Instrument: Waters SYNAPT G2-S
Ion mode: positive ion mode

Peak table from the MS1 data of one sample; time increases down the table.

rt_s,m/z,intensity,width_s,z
1168,143.995,2.0e2,22,-
1168,637.302,1.7e2,17,-
1168,519.137,1.7e2,16,-
1168,339.971,1.6e2,12,-
1169,614.177,3.8e2,21,-
1169,418.244,2.2e2,6,-
1169,689.200,2.2e2,19,-
1170,207.031,3.4e2,26,-
1170,160.987,1.5e2,14,-
1171,180.978,4.5e2,15,-
1171,783.139,2.6e2,9,-
1171,530.530,2.4e2,11,-
1171,339.967,2.4e2,23,-
1171,232.931,1.6e2,13,-
1172,570.595,4.8e2,17,-
1172,125.107,1.5e2,10,-
1173,838.231,1.9e2,19,-
1173,323.224,1.7e2,19,-
1173,523.596,1.5e2,13,-
1173,306.305,1.5e2,4,-
1174,198.976,3.7e2,19,-
1174,242.283,2.4e2,26,-
1174,518.943,2.1e2,38,-
1174,578.956,2.1e2,23,-
1175,136.940,2.5e2,33,-
1175,340.966,1.5e2,19,-
1176,452.918,3.1e2,7,-
1176,356.072,2.8e2,7,-
1176,375.213,1.8e2,10,-
1177,440.174,3.3e2,20,-
1177,436.947,3.2e2,5,-
1179,516.535,4.7e2,12,-
1179,259.937,4.3e2,10,-
1179,594.927,3.0e2,14,-
1179,415.954,2.5e2,9,-
1179,803.240,2.4e2,24,-
1179,390.906,2.4e2,17,-
1180,209.152,2.7e2,29,-
1180,139.914,2.2e2,59,-
1181,356.067,4.7e2,7,-
1181,556.960,2.9e2,6,-
1181,783.144,2.6e2,12,-
1181,157.974,2.1e2,9,-
1182,802.255,2.1e2,16,-
1182,593.438,1.9e2,17,-
1183,266.997,3.0e2,70,-
1183,542.564,2.6e2,37,-
1183,709.128,2.2e2,25,1
1183,190.909,1.7e2,54,-
1183,306.306,1.7e2,5,-
1184,161.982,3.0e2,39,-
1184,363.371,2.8e2,13,-
1184,371.064,1.9e2,5,-
1184,400.984,1.7e2,18,-
1185,572.939,4.1e2,18,-
1185,209.172,2.6e2,23,-
1185,725.226,2.3e2,28,-
1185,282.048,1.9e2,12,-
1185,374.377,1.6e2,9,-
1185,101.020,1.6e2,8,-
1186,172.943,3.7e2,24,-
1186,280.095,2.5e2,16,-
1186,240.232,2.5e2,21,-
1186,343.012,2.1e2,14,-
1186,199.179,1.8e2,43,-
1186,402.218,1.7e2,8,-
1187,261.129,2.3e2,5,-
1187,216.940,1.9e2,26,-
1187,307.053,1.6e2,6,-
1188,708.126,4.2e2,19,-
1188,480.973,2.5e2,9,-
1188,539.159,2.1e2,38,-
1188,403.413,1.8e2,5,-
1190,707.118,3.5e2,18,-
1190,159.017,3.1e2,10,-
1191,365.155,2.5e2,31,-
1191,240.004,1.7e2,12,-
1191,134.963,1.6e2,8,-
1192,259.939,3.2e2,7,-
1192,214.252,2.3e2,25,-
1192,145.027,2.2e2,22,-
1192,191.056,2.1e2,14,-
1192,160.901,1.8e2,21,-
1193,570.593,4.6e2,18,-
1193,225.008,4.5e2,17,-
1193,452.916,3.9e2,20,-
1193,100.972,3.3e2,14,-
1193,763.203,2.6e2,9,-
1193,170.128,2.4e2,10,-
1193,689.192,2.3e2,25,-
1193,399.976,2.0e2,41,-
1193,296.958,1.9e2,8,-
1195,418.238,2.6e2,38,-
1195,329.032,1.8e2,9,-
1195,100.980,1.8e2,15,-
1195,710.210,1.7e2,15,-
1195,332.306,1.5e2,14,-
1196,326.965,3.0e2,10,-
1196,255.979,2.2e2,22,-
1196,373.185,1.9e2,42,-
1197,614.184,2.6e2,7,-
1197,409.180,2.3e2,22,-
1197,144.101,1.8e2,25,-
1198,516.538,4.8e2,29,-
1198,247.029,2.9e2,20,-
1198,343.990,2.1e2,33,-
1198,512.922,2.0e2,17,-
1198,213.968,1.6e2,11,-
1199,278.952,3.1e2,23,-
1199,523.598,2.2e2,7,-
1199,519.137,1.8e2,8,-
1199,261.130,1.7e2,23,-
1199,618.345,1.7e2,15,-
1199,116.002,1.6e2,18,-
1199,578.957,1.6e2,17,-
1200,401.213,4.7e2,4,-
1200,200.988,2.8e2,11,-
1200,323.990,2.4e2,14,-
1200,327.382,2.1e2,14,-
1200,296.955,2.0e2,8,-
1200,360.334,2.0e2,9,-
1200,804.244,1.6e2,14,-
1200,244.979,1.5e2,6,-
1201,258.960,4.7e2,22,-
1201,357.065,3.2e2,6,-
1201,371.064,2.3e2,26,-
1201,408.359,2.3e2,50,-
1201,191.054,2.3e2,16,-
1201,357.010,2.1e2,35,-
1201,148.088,1.5e2,8,-
1202,726.224,2.2e2,8,-
1202,160.008,1.7e2,5,-
1203,398.969,3.4e2,9,-
1203,803.243,3.3e2,9,-
1203,542.561,2.6e2,31,-
1203,130.933,1.8e2,35,-
1204,415.955,2.7e2,21,-
1204,418.242,2.6e2,42,-
1204,422.472,2.5e2,7,-
1204,198.976,2.4e2,32,-
1204,316.995,2.4e2,66,-
1204,346.343,2.3e2,16,-
1204,368.424,1.9e2,36,-
1205,342.017,2.8e2,10,-
1205,420.961,2.7e2,9,-
1205,255.981,2.0e2,10,-
1205,543.563,1.8e2,8,-
1205,115.957,1.7e2,28,-
1206,233.078,1.6e2,5,-
1207,503.104,3.0e2,6,-
1207,689.198,2.1e2,24,-
1208,366.408,3.6e2,16,-
1208,512.927,3.2e2,13,-
1208,786.230,2.3e2,27,-
1208,689.187,2.1e2,15,-
1208,363.308,1.6e2,13,-
1209,781.156,2.5e2,12,-
1209,332.304,2.2e2,10,-
1209,327.378,1.9e2,22,-
1211,763.214,3.6e2,32,-
1211,372.942,2.9e2,29,-
1211,198.974,2.5e2,10,-
1211,300.988,2.2e2,25,-
1211,534.917,2.0e2,14,-
1211,316.966,1.9e2,22,-
1211,257.956,1.8e2,12,-
1211,382.996,1.8e2,12,-
1211,418.938,1.7e2,7,-
1211,412.900,1.6e2,8,-
1212,422.466,2.7e2,25,-
1212,803.255,1.9e2,9,-
1213,408.363,2.2e2,7,-
1213,637.300,1.5e2,18,-
1214,259.937,2.9e2,19,-
1214,217.104,2.4e2,8,-
1214,516.546,2.0e2,14,-
1216,502.496,2.5e2,6,-
1216,240.232,2.3e2,7,-
1216,360.334,1.7e2,16,-
1216,418.945,1.5e2,7,-
1216,519.137,1.5e2,24,-
1218,785.224,3.7e2,6,-
1218,631.109,3.0e2,51,-
1218,129.102,2.1e2,7,-
1219,278.953,4.9e2,8,-
1219,356.069,4.5e2,25,-
1219,247.030,2.7e2,48,-
1219,258.970,2.3e2,37,-
1219,116.002,1.9e2,26,-
1219,332.938,1.8e2,8,-
1219,332.895,1.8e2,27,-
1219,144.102,1.5e2,15,-
1220,422.469,2.9e2,12,-
1220,339.968,2.7e2,16,-
1220,301.021,2.1e2,8,-
1220,637.461,2.0e2,14,-
1220,332.992,1.7e2,9,-
1220,278.958,1.7e2,13,-
1220,332.976,1.6e2,9,-
1221,837.231,3.0e2,51,-
1221,389.398,2.7e2,8,-
1221,400.976,2.2e2,8,-
1221,614.184,1.9e2,9,-
1222,258.278,4.8e2,17,-
1222,528.510,4.0e2,23,-
1222,357.069,2.9e2,7,-
1222,709.131,2.4e2,9,-
1222,415.955,2.3e2,10,-
1222,283.046,2.2e2,22,-
1222,240.229,2.1e2,10,-
1222,375.212,2.0e2,17,-
1224,321.129,2.7e2,15,-
1224,659.480,1.7e2,23,-
1225,417.031,2.8e2,23,-
1225,280.096,1.8e2,24,-
1227,376.930,4.4e2,30,-
1227,312.362,4.2e2,6,-
1227,335.341,3.9e2,5,-
1227,145.027,3.2e2,8,-
1227,376.356,2.9e2,21,-
1227,709.122,2.4e2,20,-
1227,332.358,2.0e2,27,-
1227,372.942,1.8e2,11,-
1227,390.908,1.6e2,11,-
1228,258.959,2.5e2,8,-
1228,539.162,2.4e2,21,-
1228,518.946,1.7e2,36,-
1229,440.176,2.5e2,24,-
1229,363.375,2.4e2,13,-
1229,374.339,2.0e2,13,-
1229,160.011,1.6e2,9,-
1231,258.996,1.7e2,32,-
1231,277.109,1.7e2,10,-
1231,204.986,1.6e2,11,-
1231,343.013,1.6e2,20,-
1231,523.598,1.5e2,18,-
1232,787.226,2.3e2,51,-
1232,348.326,2.2e2,20,-
1232,214.252,2.2e2,50,-
1232,531.529,1.8e2,9,-
1233,500.478,2.4e2,15,-
1234,342.017,2.9e2,15,-
1234,371.065,2.3e2,8,-
1234,637.303,2.2e2,15,-
1234,296.955,1.9e2,16,-
1234,115.957,1.8e2,25,-
1234,354.282,1.6e2,7,-
1234,174.090,1.6e2,9,-
1235,401.219,2.6e2,12,-
1235,416.036,2.5e2,11,-
1235,258.964,2.2e2,7,-
1235,409.181,1.9e2,7,-
1235,528.505,1.9e2,6,-
1235,400.979,1.8e2,7,-
1235,784.149,1.7e2,15,-
1235,452.919,1.7e2,12,-
1235,129.103,1.6e2,8,-
1236,530.531,3.0e2,13,-
1236,400.984,1.5e2,13,-
1237,571.597,2.6e2,9,-
1237,326.964,2.5e2,13,-
1239,306.305,3.4e2,5,-
1239,837.237,3.3e2,27,-
1239,346.346,2.3e2,26,-
1239,727.221,1.8e2,26,-
1239,125.029,1.8e2,10,-
1239,357.012,1.7e2,14,-
1240,226.179,4.1e2,12,-
1240,423.198,3.7e2,39,-
1240,172.943,2.2e2,29,-
1240,339.965,2.0e2,8,-
1240,764.213,2.0e2,12,-
1241,258.956,2.9e2,9,-
1241,552.633,2.5e2,34,-
1241,374.377,2.4e2,12,-
1241,307.050,1.6e2,13,-
1242,360.960,3.6e2,11,-
1242,204.983,2.0e2,8,-
1242,409.183,1.9e2,25,-
1242,191.055,1.8e2,17,-
1242,209.201,1.7e2,8,-
1242,187.126,1.6e2,12,-
1242,333.014,1.6e2,8,-
1243,496.954,4.0e2,14,-
1243,100.971,2.6e2,20,-
1243,301.019,2.6e2,19,-
1243,136.940,1.9e2,27,-
1244,169.134,3.6e2,14,-
1244,200.988,2.3e2,14,-
1244,726.225,1.7e2,30,-
1244,838.238,1.6e2,13,-
1244,373.186,1.5e2,9,-
1245,278.953,3.2e2,34,-
1245,408.362,1.9e2,11,-
1245,402.413,1.8e2,8,-
1246,474.466,4.1e2,4,-
1246,417.034,2.2e2,5,-
1246,343.990,2.1e2,9,-
1247,242.982,3.3e2,5,-
1247,181.169,3.2e2,16,-
1247,357.067,2.3e2,27,-
1247,216.943,2.3e2,16,-
1247,663.448,1.9e2,20,-
1248,392.904,3.0e2,32,-
1248,472.443,2.5e2,8,-
1248,142.976,2.4e2,25,-
1248,100.980,2.4e2,16,-
1248,375.210,1.9e2,12,-
1248,529.514,1.8e2,30,-
1249,283.046,2.4e2,13,-
1249,240.231,2.4e2,10,-
1251,707.135,4.7e2,15,-
1251,130.158,3.7e2,7,-
1251,417.030,2.4e2,14,-
1251,354.943,2.1e2,7,-
1252,242.984,4.8e2,25,-
1252,332.977,2.0e2,25,-
1252,258.962,1.6e2,10,-
1252,633.109,1.5e2,6,-
1253,348.324,3.1e2,17,-
1253,161.981,2.9e2,13,-
1253,172.943,2.5e2,33,-
1253,160.901,1.9e2,9,-
1254,570.595,3.8e2,16,-
1254,538.155,2.9e2,23,-
1254,139.123,2.6e2,16,-
1254,157.974,1.8e2,46,-
1254,144.102,1.6e2,12,-
1254,788.225,1.5e2,26,-
1255,488.505,3.7e2,7,-
1255,143.040,2.6e2,14,-
1255,708.134,2.5e2,11,-
1255,170.129,2.3e2,29,-
1256,104.992,4.3e2,11,-
1256,531.534,2.0e2,10,-
1256,688.205,2.0e2,6,-
1256,274.974,1.7e2,7,-
1256,453.209,1.6e2,8,-
1257,356.070,4.7e2,8,-
1257,837.227,2.3e2,16,-
1258,306.307,2.5e2,17,-
1258,324.985,2.4e2,9,-
1259,363.370,2.8e2,34,-
1259,429.083,2.8e2,11,-
1259,837.238,2.6e2,21,-
1259,165.112,2.4e2,19,-
1259,277.104,2.2e2,45,-
1259,155.974,1.9e2,13,-
1260,194.153,4.3e2,15,-
1260,171.148,2.2e2,25,-
1261,259.938,2.6e2,4,-
1263,707.133,4.8e2,6,-
1263,786.225,2.6e2,22,-
1263,312.362,2.5e2,8,-
1263,764.209,1.8e2,9,-
1264,258.958,2.5e2,10,-
1264,217.102,2.2e2,19,-
1264,552.628,1.7e2,13,-
1264,214.251,1.6e2,7,-
1264,390.907,1.6e2,8,-
1265,613.187,4.9e2,10,-
1265,631.112,2.8e2,21,-
1265,783.141,2.8e2,33,-
1265,230.141,1.8e2,9,-
1266,125.027,2.8e2,10,-
1266,787.231,2.7e2,10,-
1266,472.444,2.3e2,6,-
1266,346.346,1.7e2,22,-
1266,402.218,1.7e2,7,-
1267,241.991,3.1e2,10,-
1267,710.209,1.9e2,7,-
1267,191.055,1.7e2,9,-
1268,785.222,2.9e2,10,-
1268,234.917,1.9e2,20,-
1268,523.596,1.7e2,12,-
1268,371.060,1.6e2,16,-
1268,374.339,1.5e2,8,-
1269,631.105,3.2e2,4,-
1269,209.152,3.1e2,22,-
1269,408.360,2.8e2,11,-
1269,307.049,2.2e2,14,-
1269,332.917,1.6e2,28,-
1270,709.131,1.9e2,31,-
1270,100.979,1.7e2,15,-
1270,125.021,1.6e2,6,-
1271,635.405,2.1e2,7,-
1271,366.411,1.5e2,8,-
1272,360.955,4.9e2,19,-
1272,763.208,4.0e2,8,-
1272,519.136,2.4e2,16,-
1272,216.941,2.0e2,9,-
1272,255.978,1.6e2,17,-
1273,688.200,4.5e2,13,-
1273,101.008,3.1e2,32,-
1273,170.128,2.9e2,8,-
1273,552.632,2.4e2,9,-
1273,283.046,2.1e2,14,-
1273,502.494,2.1e2,37,-
1273,357.009,2.1e2,8,-
1273,324.984,1.7e2,8,-
